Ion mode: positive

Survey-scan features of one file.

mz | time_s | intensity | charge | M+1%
158.962 | 34 | 6.5e1 | - | -
110.005 | 42 | 7.6e2 | - | -
182.959 | 42 | 3.5e2 | - | -
140.962 | 42 | 2.6e2 | - | -
382.907 | 42 | 1.6e2 | - | -
641.824 | 42 | 1.6e2 | 1 | 64
669.775 | 42 | 1.5e2 | - | -
231.918 | 42 | 1.1e2 | - | -
269.939 | 42 | 7.2e1 | - | -
700.728 | 42 | 6.6e1 | - | -
410.900 | 42 | 6.6e1 | - | -
223.981 | 43 | 3.9e2 | - | -
112.009 | 43 | 2.9e2 | 1 | 4
111.012 | 43 | 2.9e2 | - | -
200.968 | 43 | 2.8e2 | - | -
254.934 | 43 | 2.3e2 | - | -
640.830 | 43 | 2.2e2 | - | -
413.853 | 43 | 1.8e2 | - | -
638.827 | 43 | 1.6e2 | - | -
225.980 | 43 | 1.6e2 | - | -
114.991 | 43 | 1.5e2 | - | -
671.779 | 43 | 1.5e2 | - | -
268.937 | 43 | 1.2e2 | - | -
299.885 | 43 | 1.2e2 | - | -
224.985 | 43 | 1.2e2 | - | -
151.037 | 43 | 1.1e2 | - | -
444.805 | 43 | 8.9e1 | - | -
201.970 | 43 | 8.8e1 | - | -
112.973 | 43 | 8.7e1 | - | -
141.964 | 43 | 8.5e1 | - | -
383.905 | 43 | 8.4e1 | - | -
673.769 | 43 | 7.7e1 | - | -
441.850 | 43 | 5.9e1 | - | -
701.739 | 43 | 5.8e1 | - | -
128.022 | 43 | 1.2e2 | - | -
183.959 | 43 | 1.0e2 | - | -
202.969 | 43 | 9.6e1 | - | -
414.854 | 43 | 9.4e1 | - | -
214.910 | 43 | 9.1e1 | - | -
270.938 | 43 | 7.1e1 | - | -
320.852 | 45 | 5.4e2 | - | -
1014.454 | 46 | 7.9e1 | - | -
678.651 | 46 | 6.8e1 | - | -
526.717 | 47 | 5.2e2 | - | -
442.766 | 47 | 3.7e2 | - | -
694.624 | 47 | 1.9e2 | - | -
778.576 | 47 | 1.8e2 | - | -
610.669 | 47 | 1.6e2 | - | -
1032.432 | 47 | 1.5e2 | - | -
946.476 | 47 | 1.5e2 | - | -
1116.390 | 47 | 1.5e2 | - | -
948.483 | 47 | 1.4e2 | - | -
1114.387 | 47 | 1.1e2 | - | -
276.861 | 47 | 1.1e2 | - | -
510.748 | 47 | 9.5e1 | - | -
1031.430 | 47 | 7.9e1 | - | -
930.502 | 47 | 7.2e1 | - | -
1366.229 | 47 | 6.6e1 | - | -
290.831 | 47 | 3.4e3 | - | -
542.687 | 47 | 1.6e3 | - | -
458.736 | 47 | 1.3e3 | - | -
274.863 | 47 | 3.8e2 | - | -
710.597 | 47 | 2.8e2 | - | -
528.718 | 47 | 2.4e2 | - | -
632.600 | 47 | 2.0e2 | - | -
796.545 | 47 | 1.9e2 | - | -
712.594 | 47 | 1.7e2 | - | -
1048.407 | 47 | 1.7e2 | - | -
862.524 | 47 | 1.7e2 | - | -
190.911 | 47 | 1.5e2 | - | -
634.601 | 47 | 1.4e2 | - | -
802.509 | 47 | 1.0e2 | - | -
1124.360 | 47 | 9.6e1 | - | -
954.442 | 47 | 9.6e1 | - | -
1034.412 | 47 | 9.3e1 | - | -
1300.253 | 47 | 9.2e1 | - | -
1042.387 | 47 | 9.1e1 | - | -
1084.389 | 47 | 8.1e1 | - | -
1202.334 | 47 | 8.0e1 | - | -
997.440 | 47 | 7.0e1 | - | -
963.454 | 47 | 6.8e1 | - | -
1298.254 | 47 | 6.7e1 | - | -
1207.326 | 47 | 6.6e1 | - | -
965.448 | 47 | 6.5e1 | - | -
1454.170 | 47 | 6.2e1 | - | -
292.833 | 48 | 1.3e3 | 1 | 4
122.924 | 48 | 1.1e3 | - | -
544.685 | 48 | 9.0e2 | 1 | 8
208.879 | 48 | 7.2e2 | - | -
460.735 | 48 | 6.4e2 | - | -
374.789 | 48 | 2.6e2 | - | -
124.926 | 48 | 2.6e2 | - | -
878.496 | 48 | 2.5e2 | - | -
380.744 | 48 | 2.0e2 | - | -
1130.357 | 48 | 1.3e2 | - | -
462.738 | 48 | 1.2e2 | - | -
1368.247 | 48 | 8.4e1 | - | -
1081.392 | 48 | 7.2e1 | - | -
210.880 | 48 | 6.5e1 | - | -
1390.204 | 48 | 6.2e1 | - | -
185.030 | 49 | 4.2e2 | - | -
212.844 | 49 | 3.0e2 | - | -
171.016 | 49 | 2.6e2 | - | -
184.071 | 50 | 1.5e2 | - | -
174.893 | 50 | 1.5e2 | - | -
348.760 | 50 | 1.3e2 | - | -
305.121 | 51 | 7.3e1 | - | -
130.050 | 51 | 4.2e2 | - | -
102.060 | 51 | 1.2e2 | - | -
258.100 | 51 | 1.0e2 | - | -
148.058 | 52 | 4.9e2 | - | -
147.077 | 52 | 2.6e2 | - | -
104.074 | 52 | 1.1e2 | - | -
215.013 | 52 | 1.7e2 | - | -
177.061 | 52 | 6.0e1 | - | -
219.020 | 53 | 1.4e2 | - | -
455.084 | 54 | 5.0e2 | 1 | 17
197.005 | 54 | 9.1e1 | - | -
138.055 | 54 | 3.5e2 | - | -
263.005 | 55 | 5.3e2 | 1 | 10
307.029 | 55 | 1.7e2 | - | -
161.092 | 56 | 5.9e1 | - | -
381.042 | 56 | 3.0e3 | - | -
382.056 | 56 | 9.5e2 | - | -
383.055 | 56 | 7.0e2 | - | -
723.132 | 56 | 3.8e2 | - | -
543.090 | 57 | 9.5e2 | 1 | 25
325.095 | 57 | 5.6e2 | - | -
335.045 | 57 | 3.8e2 | - | -
127.040 | 57 | 2.8e2 | - | -
705.117 | 57 | 2.3e2 | - | -
145.050 | 57 | 1.8e2 | - | -
123.056 | 57 | 1.1e2 | - | -
883.177 | 57 | 7.5e1 | - | -
725.134 | 57 | 6.3e1 | - | -
348.050 | 57 | 6.5e2 | 1 | 16
276.106 | 57 | 4.6e2 | - | -
277.100 | 57 | 2.0e2 | - | -
738.092 | 57 | 1.9e2 | 1 | 69
484.080 | 57 | 1.6e2 | - | -
514.090 | 57 | 1.3e2 | - | -
576.055 | 57 | 1.1e2 | 1 | 39
163.060 | 57 | 9.8e1 | - | -
541.094 | 57 | 8.6e1 | - | -
365.083 | 58 | 5.0e2 | - | -
263.007 | 58 | 3.1e2 | - | -
396.013 | 58 | 9.0e1 | - | -
275.981 | 58 | 6.8e1 | - | -
516.966 | 59 | 9.5e1 | - | -
516.976 | 60 | 7.4e1 | - | -
277.960 | 67 | 7.6e1 | - | -
247.034 | 68 | 6.8e1 | - | -
276.108 | 71 | 6.6e1 | - | -
118.088 | 78 | 8.8e1 | - | -
348.049 | 79 | 7.2e2 | 1 | 18
277.024 | 79 | 8.9e1 | - | -
133.034 | 87 | 6.3e1 | - | -
150.058 | 88 | 1.1e2 | - | -
462.951 | 88 | 2.2e2 | - | -
143.035 | 88 | 1.1e2 | - | -
227.010 | 89 | 2.5e2 | - | -
242.980 | 89 | 2.0e2 | - | -
113.027 | 89 | 1.2e2 | - | -
143.038 | 89 | 1.2e2 | - | -
449.945 | 89 | 1.1e2 | - | -
125.026 | 89 | 1.0e2 | 1 | 10
141.019 | 89 | 8.9e1 | - | -
450.948 | 89 | 7.1e1 | - | -
338.073 | 89 | 6.4e1 | - | -
337.071 | 90 | 2.4e2 | 2 | 31
322.071 | 90 | 9.6e1 | - | -
157.014 | 90 | 6.7e1 | - | -
393.960 | 90 | 3.1e2 | - | -
437.946 | 90 | 2.4e2 | - | -
438.949 | 90 | 2.3e2 | - | -
129.018 | 90 | 2.3e2 | 1 | 8
139.004 | 90 | 1.9e2 | 1 | 10
215.013 | 90 | 1.4e2 | - | -
440.953 | 90 | 7.7e1 | - | -
111.012 | 91 | 9.1e1 | - | -
123.046 | 102 | 1.8e2 | - | -
165.053 | 102 | 1.6e2 | - | -
322.070 | 110 | 1.2e2 | - | -
330.043 | 110 | 1.0e2 | - | -
332.119 | 111 | 1.4e2 | - | -
113.037 | 111 | 9.6e1 | - | -
182.077 | 113 | 4.3e2 | - | -
165.052 | 114 | 3.4e2 | 1 | 16
136.076 | 114 | 1.9e2 | - | -
613.113 | 114 | 1.7e2 | - | -
484.081 | 114 | 7.3e1 | - | -
123.049 | 114 | 6.1e1 | - | -
147.045 | 114 | 5.9e1 | - | -
307.065 | 114 | 2.0e2 | 2 | 31
346.037 | 115 | 1.5e2 | - | -
101.028 | 115 | 1.1e2 | - | -
132.102 | 118 | 2.8e2 | 1 | 9
348.054 | 118 | 2.6e2 | 1 | 17
136.063 | 120 | 2.5e2 | 1 | 10
269.098 | 120 | 3.0e2 | - | -
152.056 | 124 | 1.1e2 | - | -
229.145 | 131 | 7.9e1 | - | -
158.962 | 134 | 6.9e1 | - | -
158.961 | 147 | 7.3e1 | - | -
120.080 | 154 | 5.1e2 | - | -
167.089 | 154 | 1.3e2 | - | -
220.112 | 163 | 2.3e2 | - | -
219.045 | 172 | 7.5e1 | - | -
474.141 | 177 | 2.5e2 | - | -
158.962 | 183 | 9.1e1 | - | -
501.094 | 185 | 5.8e1 | - | -
235.135 | 187 | 7.0e1 | - | -
448.165 | 190 | 2.9e2 | 1 | 25
188.065 | 193 | 4.9e2 | 1 | 17
205.092 | 194 | 2.0e2 | - | -
561.200 | 197 | 9.4e1 | - | -
113.970 | 198 | 6.1e1 | - | -
338.071 | 200 | 1.9e2 | - | -
158.961 | 205 | 8.5e1 | - | -
113.968 | 213 | 5.8e1 | - | -
581.101 | 218 | 2.7e3 | 1 | 31
580.103 | 218 | 7.7e1 | - | -
563.097 | 218 | 6.0e1 | - | -
603.085 | 218 | 9.9e1 | 1 | 38
613.079 | 218 | 6.1e1 | - | -
177.050 | 222 | 6.4e1 | - | -
595.115 | 228 | 1.3e2 | - | -
582.108 | 229 | 1.9e3 | 1 | 28
603.088 | 229 | 1.5e2 | 1 | 38
580.095 | 229 | 1.4e2 | - | -
613.094 | 229 | 1.2e2 | 1 | 33
563.097 | 229 | 1.1e2 | - | -
1214.083 | 229 | 5.9e1 | - | -
1183.175 | 229 | 5.9e1 | - | -
565.106 | 234 | 3.8e3 | 1 | 35
547.099 | 234 | 1.4e2 | - | -
587.096 | 235 | 1.2e2 | - | -
611.108 | 237 | 3.1e3 | 1 | 32
664.017 | 237 | 9.2e1 | - | -
449.078 | 237 | 8.1e1 | - | -
665.032 | 237 | 6.5e1 | - | -
643.093 | 237 | 6.4e1 | - | -
610.102 | 237 | 6.8e1 | - | -
727.152 | 239 | 8.2e1 | - | -
337.036 | 243 | 7.0e2 | 1 | 20
355.045 | 243 | 9.2e1 | - | -
1151.170 | 245 | 1.4e2 | - | -
664.011 | 245 | 5.8e1 | - | -
566.114 | 245 | 3.3e3 | 1 | 30
547.104 | 245 | 3.1e2 | - | -
587.091 | 245 | 2.4e2 | 1 | 37
1182.103 | 245 | 1.2e2 | - | -
618.018 | 245 | 8.5e1 | - | -
1130.197 | 245 | 8.2e1 | 1 | 46
619.025 | 245 | 6.8e1 | - | -
592.067 | 245 | 6.0e1 | - | -
727.149 | 246 | 6.1e1 | - | -
339.046 | 247 | 1.4e3 | - | -
340.056 | 247 | 3.3e2 | 1 | 23
729.982 | 247 | 8.6e1 | - | -
449.075 | 249 | 8.3e2 | 1 | 26
158.960 | 249 | 7.5e1 | - | -
1151.182 | 251 | 6.6e1 | - | -
618.010 | 251 | 6.0e1 | - | -
565.105 | 251 | 4.4e3 | 1 | 38
587.095 | 251 | 1.8e2 | 1 | 31
339.054 | 251 | 1.7e2 | - | -
547.104 | 251 | 1.7e2 | - | -
595.114 | 258 | 4.5e3 | 1 | 37
433.084 | 258 | 1.8e2 | - | -
649.033 | 258 | 9.4e1 | 1 | 31
618.108 | 258 | 7.2e1 | - | -
1242.125 | 258 | 6.4e1 | - | -
480.190 | 261 | 4.3e2 | 1 | 31
338.068 | 262 | 6.7e1 | - | -
395.068 | 264 | 6.8e1 | - | -
757.133 | 265 | 2.7e3 | 1 | 38
779.114 | 265 | 7.8e1 | - | -
179.069 | 265 | 5.9e1 | - | -
625.123 | 266 | 3.1e3 | 1 | 31
787.137 | 266 | 2.2e3 | 1 | 39
482.204 | 266 | 3.3e2 | - | -
647.110 | 267 | 9.6e1 | - | -
678.032 | 267 | 6.5e1 | - | -
535.106 | 268 | 2.4e2 | - | -
480.190 | 269 | 3.6e2 | - | -
482.205 | 271 | 2.3e2 | 1 | 23
683.089 | 273 | 5.2e2 | 1 | 32
433.086 | 275 | 2.2e2 | 1 | 26
347.149 | 278 | 6.9e1 | - | -
669.115 | 280 | 1.2e2 | - | -
323.111 | 280 | 8.3e1 | - | -
341.122 | 280 | 7.4e1 | - | -
595.111 | 280 | 6.8e1 | - | -
503.155 | 281 | 3.5e2 | - | -
757.135 | 281 | 1.6e2 | 1 | 38
543.146 | 281 | 9.7e1 | - | -
593.107 | 281 | 6.4e1 | - | -
147.046 | 283 | 1.5e2 | - | -
147.044 | 283 | 1.6e2 | - | -
449.078 | 285 | 6.4e2 | 1 | 28
479.088 | 287 | 1.1e2 | - | -
321.048 | 289 | 6.6e1 | - | -
823.132 | 291 | 7.2e1 | - | -
801.154 | 292 | 3.1e3 | 1 | 40
147.046 | 292 | 6.7e1 | - | -
741.139 | 293 | 3.4e3 | 1 | 38
763.125 | 293 | 8.6e1 | - | -
493.099 | 293 | 1.9e2 | - | -
793.128 | 293 | 1.4e2 | - | -
177.053 | 293 | 6.3e1 | - | -
771.145 | 294 | 6.3e3 | 1 | 37
331.066 | 294 | 2.0e2 | - | -
793.122 | 294 | 1.5e2 | - | -
825.059 | 294 | 9.0e1 | - | -
655.134 | 296 | 2.0e2 | 1 | 34
347.061 | 296 | 6.2e1 | - | -
515.115 | 298 | 1.1e2 | - | -
579.124 | 299 | 1.3e2 | - | -
182.187 | 299 | 6.6e1 | - | -
639.138 | 303 | 1.3e3 | 1 | 30
609.137 | 304 | 2.8e2 | - | -
609.131 | 305 | 2.6e2 | - | -
577.111 | 307 | 4.1e2 | 1 | 28
741.139 | 308 | 3.3e2 | 1 | 34
317.014 | 310 | 8.1e1 | - | -
771.145 | 311 | 2.1e2 | 1 | 34
158.962 | 313 | 1.0e2 | - | -
859.116 | 317 | 3.7e2 | 1 | 41
353.071 | 317 | 1.4e2 | - | -
1007.164 | 319 | 6.8e1 | - | -
592.005 | 319 | 6.0e1 | 1 | 40
493.086 | 319 | 4.1e3 | 1 | 40
985.169 | 319 | 9.6e2 | 1 | 52
495.107 | 319 | 4.4e2 | - | -
1038.079 | 319 | 1.2e2 | - | -
588.030 | 319 | 8.4e1 | - | -
353.066 | 320 | 1.7e2 | - | -
492.094 | 320 | 1.0e2 | - | -
331.063 | 320 | 8.7e1 | - | -
829.108 | 320 | 6.8e1 | - | -
463.090 | 321 | 7.2e2 | 1 | 25
214.176 | 321 | 6.8e1 | - | -
845.139 | 321 | 7.4e1 | - | -
130.970 | 329 | 5.9e1 | - | -
158.961 | 330 | 1.1e2 | - | -
831.162 | 331 | 2.3e2 | - | -
771.155 | 332 | 7.0e1 | - | -
493.099 | 332 | 3.1e2 | 1 | 32
515.113 | 333 | 1.1e2 | - | -
689.147 | 333 | 3.0e2 | 1 | 45
719.154 | 333 | 2.9e2 | 1 | 40
719.165 | 334 | 2.6e2 | 1 | 44
759.143 | 334 | 6.5e1 | 1 | 47
801.153 | 335 | 9.1e1 | - | -
719.164 | 339 | 7.7e1 | - | -
659.151 | 339 | 7.0e1 | 1 | 33
801.151 | 341 | 1.9e2 | 1 | 43
801.157 | 341 | 1.8e2 | 1 | 44
689.150 | 344 | 3.8e2 | 1 | 42
411.013 | 348 | 1.8e2 | - | -
579.089 | 350 | 6.2e1 | - | -
557.124 | 351 | 1.5e2 | - | -
113.968 | 353 | 7.1e1 | - | -
141.963 | 353 | 6.2e1 | - | -
699.138 | 364 | 1.3e2 | 1 | 33
689.149 | 369 | 1.4e2 | 1 | 37
130.969 | 375 | 5.9e1 | - | -
689.147 | 378 | 6.8e1 | - | -
796.201 | 385 | 9.0e1 | 1 | 46
761.164 | 386 | 6.3e2 | 1 | 39
557.122 | 386 | 2.6e2 | 1 | 31
801.156 | 386 | 1.3e2 | 1 | 45
111.022 | 395 | 7.5e1 | - | -
130.970 | 404 | 6.8e1 | - | -
331.062 | 427 | 5.8e2 | - | -
527.116 | 429 | 1.7e2 | - | -
195.135 | 431 | 1.2e2 | 1 | 17
351.195 | 432 | 4.1e2 | 1 | 25
275.190 | 432 | 4.0e2 | 1 | 25
293.199 | 432 | 2.3e2 | - | -
710.309 | 432 | 1.5e2 | 1 | 72
364.111 | 432 | 1.2e2 | - | -
128.955 | 435 | 5.8e1 | - | -
158.962 | 436 | 1.4e2 | - | -
527.115 | 441 | 9.7e1 | - | -
113.968 | 443 | 6.9e1 | - | -
307.073 | 457 | 7.7e1 | - | -
307.079 | 458 | 6.8e1 | 1 | 31
353.210 | 458 | 4.2e2 | 1 | 22
295.214 | 458 | 2.6e2 | - | -
714.340 | 458 | 1.9e2 | - | -
195.134 | 458 | 1.6e2 | 1 | 11
715.349 | 458 | 1.5e2 | 1 | 21
266.051 | 458 | 7.0e1 | - | -
277.206 | 459 | 1.7e2 | - | -
385.146 | 459 | 8.2e1 | - | -
149.135 | 459 | 7.0e1 | - | -
279.082 | 464 | 7.9e1 | - | -
179.140 | 465 | 2.5e2 | 1 | 15
